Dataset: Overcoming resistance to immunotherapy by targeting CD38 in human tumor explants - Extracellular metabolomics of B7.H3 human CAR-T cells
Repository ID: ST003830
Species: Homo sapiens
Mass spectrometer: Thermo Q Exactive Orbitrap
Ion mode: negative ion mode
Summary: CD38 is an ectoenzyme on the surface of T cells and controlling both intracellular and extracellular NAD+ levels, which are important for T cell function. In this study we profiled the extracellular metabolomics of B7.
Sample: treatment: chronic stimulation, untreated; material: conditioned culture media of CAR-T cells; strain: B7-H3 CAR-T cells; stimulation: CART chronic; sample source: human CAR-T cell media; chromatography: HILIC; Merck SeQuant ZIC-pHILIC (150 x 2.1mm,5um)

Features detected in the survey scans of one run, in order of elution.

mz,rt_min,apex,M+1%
500.295,1.91,2.8e5,-
222.040,1.91,2.5e5,-
181.053,1.93,2.1e6,-
272.124,1.93,1.1e6,-
347.106,1.93,8.4e5,-
501.215,1.93,7.8e5,-
351.217,1.93,5.9e5,-
183.138,1.93,4.6e5,-
231.033,1.95,2.4e6,-
213.022,1.95,2.1e6,-
329.233,1.95,1.2e6,-
290.996,1.95,1.1e6,-
385.074,1.95,1.1e6,-
149.009,1.95,1.1e6,-
166.040,1.95,1.0e6,-
187.133,1.95,6.6e5,-
645.268,1.97,1.9e6,49
631.252,1.97,1.6e6,-
227.038,1.97,1.1e6,-
396.087,1.97,7.3e5,-
249.031,1.99,2.7e6,-
483.168,1.99,2.0e6,-
659.283,1.99,9.0e5,-
169.123,1.99,6.4e5,-
83.274,2.00,2.3e6,-
74.005,2.00,2.1e6,-
74.246,2.00,1.9e6,-
74.245,2.00,1.2e6,-
158.028,2.00,1.0e6,-
433.047,2.00,9.2e5,-
71.991,2.00,6.1e5,-
91.740,2.00,5.9e5,-
185.118,2.00,5.8e5,-
74.356,2.00,5.7e5,-
174.038,2.02,1.6e6,-
149.043,2.02,1.2e6,-
705.147,2.02,1.0e6,-
99.986,2.02,9.4e5,-
72.277,2.02,4.6e5,-
369.068,2.04,1.0e6,-
